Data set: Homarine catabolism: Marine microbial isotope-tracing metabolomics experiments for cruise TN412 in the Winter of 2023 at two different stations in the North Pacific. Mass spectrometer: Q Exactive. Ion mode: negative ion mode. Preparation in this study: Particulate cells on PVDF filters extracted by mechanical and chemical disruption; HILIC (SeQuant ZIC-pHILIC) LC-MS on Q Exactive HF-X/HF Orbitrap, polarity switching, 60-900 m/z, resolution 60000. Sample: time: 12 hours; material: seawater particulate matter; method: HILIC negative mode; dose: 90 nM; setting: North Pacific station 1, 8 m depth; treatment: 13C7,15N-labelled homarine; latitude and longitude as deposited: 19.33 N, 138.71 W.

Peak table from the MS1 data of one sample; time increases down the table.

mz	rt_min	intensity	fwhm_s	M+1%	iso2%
71.013	0.08	2.1e5	6	-	-
99.008	0.08	1.2e5	3	-	-
148.015	0.08	7.7e4	3	-	-
137.940	0.09	2.1e5	5	-	-
85.028	0.13	2.1e5	39	-	-
74.967	0.13	1.5e5	9	-	-
194.907	0.13	1.4e5	10	-	-
262.878	0.13	9.0e4	21	-	-
448.791	0.13	5.8e4	35	-	-
117.954	0.13	4.0e4	13	-	-
360.798	0.14	2.2e5	7	-	-
496.712	0.14	2.0e5	8	-	-
200.903	0.14	2.0e5	7	-	-
420.800	0.14	1.6e5	8	-	-
156.913	0.14	1.5e5	5	-	-
382.818	0.14	1.4e5	33	-	-
458.757	0.14	1.2e5	8	-	-
376.772	0.14	1.2e5	6	-	-
474.730	0.14	1.1e5	5	-	-
430.740	0.14	1.0e5	5	-	-
520.756	0.14	8.9e4	5	-	-
438.772	0.14	8.9e4	5	-	-
460.754	0.14	7.0e4	8	-	-
432.738	0.14	6.8e4	4	-	-
536.730	0.14	6.7e4	7	-	-
240.857	0.14	6.4e4	9	-	-
304.870	0.14	6.3e4	11	-	-
558.712	0.14	6.0e4	4	-	-
596.669	0.14	5.6e4	6	-	-
82.960	0.14	5.6e4	10	-	-
184.929	0.14	5.5e4	10	-	-
294.826	0.16	2.1e5	6	-	-
442.783	0.16	7.7e4	7	-	-
512.686	0.16	6.5e4	8	-	-
536.705	0.16	5.9e4	7	-	-
574.685	0.16	3.4e4	5	-	-
97.983	0.17	1.0e5	15	-	-
336.328	0.17	9.4e4	132	-	-
482.737	0.17	7.6e4	9	-	-
400.790	0.17	6.5e4	8	-	-
322.842	0.17	5.7e4	12	-	-
514.684	0.17	4.9e4	4	-	-
422.799	0.17	4.7e4	9	-	-
564.721	0.17	4.6e4	18	-	-
61.017	0.17	4.5e4	5	-	-
177.931	0.19	9.7e4	12	-	-
117.962	0.19	5.0e4	18	-	-
212.017	0.19	4.7e4	22	-	-
582.693	0.19	3.5e4	6	-	-
282.888	0.20	9.3e4	10	-	-
141.973	0.20	9.0e4	24	-	-
214.080	0.22	1.3e5	74	-	-
602.677	0.22	3.8e4	16	-	-
161.957	0.23	8.8e4	15	-	-
61.036	0.23	8.0e4	9	-	-
117.091	0.23	8.0e4	33	-	-
222.021	0.23	4.2e4	9	-	-
227.202	0.23	3.0e4	7	-	-
119.001	0.25	1.3e5	28	-	-
114.935	0.25	1.1e5	21	-	-
266.011	0.25	4.3e4	10	-	-
520.730	0.27	4.5e4	13	-	-
89.023	0.33	5.4e4	14	-	-
161.944	0.33	3.9e4	61	-	-
206.046	0.35	3.9e4	9	-	-
310.878	0.36	5.0e4	68	-	-
300.980	0.36	4.3e4	5	-	-
80.011	0.41	1.5e5	63	-	-
107.035	0.41	9.2e4	4	-	-
287.993	0.46	3.3e4	8	-	-
482.736	0.47	3.7e4	7	-	-
99.044	0.47	3.1e4	10	-	-
61.017	0.49	1.1e5	8	-	-
74.024	0.49	3.7e4	9	-	-
148.112	0.50	4.8e4	29	-	-
96.976	0.50	3.9e4	15	-	-
215.010	0.50	3.3e4	18	-	-
564.721	0.50	2.9e4	6	-	-
227.121	0.50	2.8e4	4	-	-
61.017	0.52	7.6e4	7	-	-
61.004	0.52	5.7e4	6	-	-
129.055	0.52	3.4e4	11	-	-
83.024	0.53	1.5e5	6	-	-
82.029	0.53	4.3e4	12	-	-
311.169	0.53	4.0e4	10	-	-
266.011	0.53	3.5e4	14	-	-
61.027	0.55	6.3e4	13	-	-
404.826	0.55	2.6e4	7	-	-
222.970	0.55	2.1e4	6	-	-
61.027	0.56	5.5e4	10	-	-
586.702	0.59	2.8e4	7	-	-
304.870	0.61	2.5e4	10	-	-
212.017	0.62	4.2e4	27	-	-
103.998	0.64	3.2e4	22	-	-
117.091	0.65	6.8e4	135	-	-
61.036	0.65	5.5e4	12	-	-
61.010	0.65	4.1e4	18	-	-
325.185	0.70	3.7e4	15	-	-
239.113	0.70	3.6e4	62	-	-
211.279	0.70	3.3e4	23	-	-
